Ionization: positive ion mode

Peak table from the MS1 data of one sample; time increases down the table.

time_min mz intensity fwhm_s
17.12 397.331 8.6e1 6
17.12 625.608 8.2e1 6
17.12 555.543 8.1e1 18
17.12 354.279 6.4e1 12
17.12 427.382 5.0e1 4
17.12 398.353 4.9e1 5
17.12 703.651 4.0e1 6
17.12 103.957 4.0e1 8
17.12 195.122 4.0e1 7
17.12 660.604 1.4e2 3
17.12 505.423 1.3e2 12
17.12 459.335 1.2e2 14
17.12 540.423 9.5e1 10
17.12 714.552 6.3e1 6
17.12 367.307 5.2e1 3
17.12 428.404 4.6e1 6
17.13 521.462 1.4e2 30
17.13 517.415 1.4e2 7
17.13 567.544 1.4e2 3
17.13 589.519 1.3e2 8
17.13 505.429 1.3e2 11
17.13 640.548 1.3e2 4
17.13 545.449 1.2e2 8
17.13 516.432 1.2e2 9
17.13 643.536 1.0e2 9
17.13 437.365 1.0e2 11
17.13 652.635 1.0e2 5
17.13 489.324 8.6e1 6
17.13 392.299 7.8e1 6
17.13 700.647 6.2e1 4
17.13 725.589 6.0e1 4
17.13 511.379 5.2e1 6
17.13 418.321 5.0e1 18
17.14 504.431 1.4e2 19
17.14 702.525 1.4e2 14
17.14 483.409 1.3e2 3
17.14 584.472 1.3e2 3
17.14 462.382 1.0e2 5
17.14 610.510 8.9e1 6
17.14 395.325 8.6e1 12
17.14 486.382 8.4e1 7
17.14 697.583 7.5e1 5
17.14 665.642 6.8e1 8
17.14 718.674 6.8e1 24
17.14 444.332 6.3e1 5
17.14 716.672 6.0e1 8
17.14 442.417 4.7e1 6
17.14 331.204 4.2e1 6
17.15 455.384 1.2e2 6
17.15 439.379 1.1e2 10
17.15 704.662 9.5e1 7
17.15 570.573 8.3e1 8
17.15 513.500 5.7e1 11
17.15 442.423 5.1e1 5
17.15 349.284 4.4e1 9
17.16 481.428 1.2e2 29
17.16 465.400 1.1e2 7
17.16 597.594 9.3e1 11
17.16 469.433 8.4e1 3
17.16 687.619 6.7e1 5
17.16 413.266 5.1e1 10
17.16 499.489 4.0e1 5
17.17 589.510 1.4e2 9
17.17 450.387 1.2e2 25
17.17 451.382 1.2e2 15
17.17 379.294 1.1e2 10
17.17 599.497 1.1e2 21
17.17 467.414 1.0e2 13
17.17 568.444 8.4e1 6
17.17 425.370 8.1e1 4
17.17 713.604 7.2e1 6
17.17 554.432 7.1e1 4
17.17 384.340 5.2e1 6
17.17 528.528 4.9e1 8
17.17 358.254 4.1e1 4
17.17 832.613 3.8e1 4
17.17 609.584 1.4e2 30
17.17 547.478 1.4e2 16
17.17 621.583 1.3e2 6
17.17 530.434 1.3e2 9
17.17 638.633 1.1e2 3
17.17 555.438 9.5e1 7
17.17 680.641 8.6e1 4
17.17 724.611 6.7e1 9
17.17 428.396 4.9e1 5
17.18 512.397 1.4e2 28
17.18 660.614 1.4e2 4
17.18 495.443 1.4e2 13
17.18 598.497 1.3e2 6
17.18 557.445 1.3e2 14
17.18 517.425 1.2e2 5
17.18 674.627 1.2e2 10
17.18 617.546 1.1e2 5
17.18 503.408 1.0e2 4
17.18 420.327 9.8e1 8
17.18 569.562 9.8e1 23
17.18 497.458 9.7e1 5
17.18 671.548 9.5e1 4
17.18 643.558 9.4e1 3
17.18 728.557 8.3e1 6
17.18 651.627 8.3e1 5
17.18 397.328 7.6e1 6
17.18 402.284 6.4e1 31
17.19 485.372 1.4e2 41
17.19 533.458 1.3e2 28
17.19 635.599 1.2e2 6
17.19 481.434 1.1e2 7
17.19 516.431 1.0e2 5
17.19 436.377 9.2e1 3
17.19 625.510 8.3e1 8
17.19 217.102 7.9e1 14
17.19 422.364 7.6e1 13
17.19 474.388 7.1e1 3
17.19 417.306 6.7e1 5
17.19 406.331 5.4e1 5
17.19 182.190 4.2e1 10
17.20 490.417 1.4e2 26
17.20 664.649 1.3e2 7
17.20 498.484 1.2e2 11
17.20 685.410 1.1e2 5
17.20 585.472 9.7e1 7
17.20 746.536 9.3e1 10
17.20 652.646 9.2e1 5
17.20 652.536 7.4e1 4
17.20 611.609 6.1e1 7
17.20 619.424 5.7e1 3
17.20 705.497 5.1e1 5
17.20 514.511 5.0e1 6
17.20 486.487 4.2e1 4
17.21 539.514 1.3e2 8
17.21 647.599 1.0e2 12
17.21 596.481 8.6e1 5
17.21 407.319 8.5e1 9
17.21 727.600 7.2e1 5
17.21 675.504 5.4e1 4
17.21 427.387 4.9e1 14
17.21 706.487 4.6e1 4
17.21 229.137 3.9e1 4
17.22 647.585 1.2e2 9
17.22 463.384 1.2e2 26
17.22 748.509 7.5e1 5
17.22 527.522 7.0e1 9
17.22 403.298 5.4e1 5
17.22 759.548 4.2e1 4
17.22 734.718 4.1e1 4
17.23 678.631 1.3e2 6
17.23 439.378 1.0e2 5
17.23 663.619 8.5e1 17
17.23 692.676 8.0e1 3
17.23 666.546 6.8e1 3
17.23 426.387 5.8e1 4
17.23 511.483 1.2e2 25
17.23 699.568 1.1e2 7
17.23 476.405 1.1e2 10
17.23 569.448 8.3e1 13
17.23 704.673 8.1e1 6
17.23 435.354 7.2e1 6
17.23 702.661 6.8e1 10
17.23 575.403 6.5e1 5
17.23 383.323 6.5e1 16
17.23 581.449 5.6e1 3
17.23 377.302 4.8e1 4
17.23 499.489 4.6e1 9
17.23 431.323 3.6e1 4
17.24 509.462 1.4e2 36
17.24 493.432 1.1e2 3
17.24 497.470 8.0e1 6
17.24 456.430 7.9e1 6
17.24 754.635 6.5e1 3
17.25 553.527 1.4e2 29
17.25 467.410 1.1e2 23
17.25 423.343 1.1e2 12
17.25 449.369 1.0e2 8
17.25 554.430 8.1e1 3
17.25 421.337 7.7e1 16
17.25 718.691 6.4e1 4
17.25 625.617 6.1e1 8
17.25 673.501 4.4e1 4
17.25 832.602 4.2e1 6
17.25 416.298 4.0e1 6
17.26 558.474 1.4e2 22
17.26 539.503 1.4e2 4
17.26 519.444 1.3e2 12
17.26 545.459 1.3e2 6
17.26 391.276 1.3e2 4
17.26 584.473 1.1e2 3
17.26 682.594 8.9e1 4
17.26 405.309 8.7e1 6
17.26 597.483 7.4e1 5
17.26 399.304 7.4e1 3
17.26 653.533 7.1e1 6
17.26 412.376 6.1e1 18
17.26 598.603 5.6e1 3
17.27 658.595 1.2e2 6
17.27 638.620 1.2e2 6
17.27 635.602 1.1e2 6
17.27 379.296 1.0e2 25
17.27 436.371 9.1e1 5
17.27 448.376 7.3e1 4
17.27 724.601 7.3e1 6
17.27 409.346 6.3e1 13
17.27 716.674 6.2e1 8
17.27 472.374 4.9e1 3
17.27 428.401 4.7e1 4
17.28 676.631 1.4e2 11
17.28 587.484 1.3e2 3
17.28 531.439 1.2e2 8
17.28 623.597 1.1e2 7
17.28 394.331 8.9e1 23
17.28 474.380 8.5e1 6
17.28 666.660 7.7e1 7
17.28 790.589 7.1e1 5
17.28 711.598 6.7e1 13
17.28 770.622 6.7e1 4
17.28 627.525 1.1e2 8
17.28 704.663 1.0e2 7
17.28 446.333 8.2e1 7
17.28 651.634 7.0e1 5
17.28 533.350 6.8e1 9
17.28 644.457 6.3e1 6
17.28 195.123 4.8e1 9
17.28 457.329 4.7e1 5
17.29 672.602 1.4e2 8
17.29 670.575 1.3e2 5
17.29 585.479 1.2e2 6
17.29 481.429 1.2e2 16
17.29 678.652 1.2e2 4
17.29 488.392 1.0e2 7
17.29 443.327 9.1e1 5
17.29 489.325 8.8e1 2
17.29 449.365 8.6e1 3
17.29 728.606 8.6e1 3
17.29 637.506 7.7e1 4
17.29 689.643 6.9e1 6
17.29 385.292 6.3e1 5
17.29 500.495 4.6e1 8
17.29 742.677 4.3e1 4
17.29 702.199 3.8e1 5
17.30 607.569 1.4e2 4
17.30 603.534 1.3e2 6
17.30 641.526 1.1e2 11
17.30 497.462 1.0e2 10
17.30 439.384 1.0e2 13
17.30 611.608 8.5e1 6
17.30 663.628 8.4e1 5
17.30 675.619 7.7e1 8
17.30 716.526 7.7e1 10
17.30 721.545 7.6e1 5
17.30 426.394 7.3e1 7
17.30 371.274 6.9e1 7
17.30 706.684 6.4e1 6
17.30 703.654 5.3e1 3
17.30 349.285 4.7e1 5
17.30 416.308 4.1e1 4
17.31 698.589 1.3e2 8
17.31 690.644 1.3e2 5
17.31 477.400 1.1e2 24
17.31 539.513 1.1e2 5
17.31 462.387 1.1e2 25
17.31 443.321 9.9e1 13
17.31 437.369 9.8e1 13
17.31 652.535 7.7e1 5
17.31 705.514 7.0e1 6
17.31 577.364 4.4e1 4
17.31 358.260 4.4e1 4
17.32 547.472 1.4e2 11
17.32 591.543 1.4e2 6
17.32 535.470 1.4e2 4
17.32 581.555 1.3e2 7
17.32 699.579 1.3e2 6
17.32 540.433 9.7e1 7
17.32 570.579 6.1e1 4
17.32 471.356 5.8e1 3
17.32 707.496 5.3e1 4
17.32 611.166 4.6e1 6
17.32 536.147 4.0e1 4
17.33 702.514 1.4e2 19
17.33 621.590 1.2e2 3
17.33 527.412 1.1e2 11
17.33 702.665 7.3e1 4
17.33 500.399 6.9e1 11
17.33 555.555 5.3e1 3
17.33 639.638 5.0e1 4
17.33 103.957 5.0e1 7
17.33 432.345 4.6e1 2
17.33 949.688 4.6e1 3
17.34 664.632 1.4e2 5
17.34 561.486 1.4e2 16
17.34 461.368 1.1e2 23
17.34 488.397 1.0e2 18
17.34 449.371 9.5e1 13
17.34 515.411 9.4e1 7
17.34 688.647 7.9e1 6
17.34 426.387 7.3e1 19
17.34 665.648 6.5e1 4
17.34 948.696 6.1e1 5
17.34 513.507 5.2e1 15
17.34 794.658 4.8e1 7
17.34 801.596 4.4e1 5
17.34 999.235 4.2e1 6
17.34 810.678 4.0e1 5
17.34 595.575 1.2e2 5
17.34 688.511 1.0e2 10
17.34 420.329 9.2e1 9
17.34 834.191 4.7e1 3
17.35 495.451 1.1e2 9
17.35 451.390 9.7e1 6
17.35 499.386 9.4e1 24
17.35 489.320 8.4e1 3
17.35 790.575 6.8e1 7
17.35 556.561 6.0e1 5
17.35 782.667 4.5e1 3
17.35 800.623 4.4e1 2
17.36 503.402 1.2e2 5
17.36 703.528 1.1e2 11
17.36 502.413 1.0e2 13
17.36 501.390 7.6e1 3
17.36 744.550 7.0e1 5
17.36 612.150 6.8e1 5
17.36 720.696 5.5e1 3
17.36 352.292 4.9e1 4
17.37 567.539 1.4e2 14
17.37 642.564 1.3e2 13
17.37 904.656 1.2e2 6
17.37 490.420 1.2e2 6
17.37 517.425 1.2e2 9
17.37 585.467 1.1e2 8
17.37 408.348 1.0e2 44
17.37 909.616 8.7e1 4
17.37 655.552 8.5e1 7
17.37 397.334 8.2e1 10
17.37 460.367 8.2e1 15
17.37 411.347 8.0e1 17
17.37 1000.254 4.8e1 3
17.37 336.285 4.5e1 8
17.38 441.354 1.4e2 6
17.38 629.527 1.1e2 13
17.38 625.620 6.1e1 11
17.38 672.502 5.9e1 3
17.38 575.404 5.8e1 3
17.39 531.422 1.4e2 4
17.39 612.507 1.3e2 4
17.39 623.600 1.2e2 11
17.39 672.613 1.1e2 13
17.39 613.514 1.1e2 4
17.39 585.481 1.1e2 4
17.39 865.590 1.0e2 5
17.39 661.621 7.7e1 8
17.39 693.478 6.8e1 4
17.39 313.227 6.4e1 5
17.39 381.310 5.6e1 5
17.39 870.687 3.8e1 4
17.39 358.260 3.7e1 3
17.39 530.444 1.3e2 10
17.39 525.496 1.3e2 26
17.39 690.653 1.2e2 4
17.39 273.162 1.1e2 21
17.39 633.587 1.1e2 4
17.39 643.547 1.1e2 6
17.39 694.677 6.3e1 5
17.39 555.555 5.8e1 6
17.39 801.618 4.0e1 5
17.40 335.271 1.4e2 38
17.40 478.428 1.3e2 5
17.40 498.483 1.1e2 12
17.40 459.339 9.7e1 4
17.40 638.635 9.3e1 5
17.40 422.358 9.0e1 22
17.40 788.595 6.5e1 8
17.40 442.423 5.1e1 4
17.40 457.338 5.1e1 6
17.40 384.344 4.2e1 7
17.40 355.281 3.9e1 9
17.40 611.170 3.7e1 5
17.41 652.644 9.4e1 7
17.41 483.448 7.0e1 9
17.41 704.678 6.8e1 3
17.41 822.566 6.7e1 3
17.41 837.553 6.2e1 3
17.41 352.296 6.0e1 12
17.41 412.367 5.8e1 4
17.41 471.351 5.7e1 4
17.41 456.440 5.7e1 8
17.41 398.351 5.2e1 6
17.42 523.474 1.4e2 5
17.42 595.570 1.4e2 8
17.42 581.550 1.3e2 7
17.42 598.507 1.3e2 15
17.42 479.416 1.3e2 23
17.42 395.327 9.6e1 21
17.42 470.443 9.1e1 6
17.42 443.326 9.1e1 7
17.42 597.477 8.3e1 4
17.42 611.493 8.1e1 4
17.42 661.608 8.1e1 8
17.42 402.283 5.4e1 10
17.42 418.322 5.1e1 6
17.43 545.456 1.2e2 6
17.43 515.416 8.7e1 11
17.43 469.359 8.2e1 4
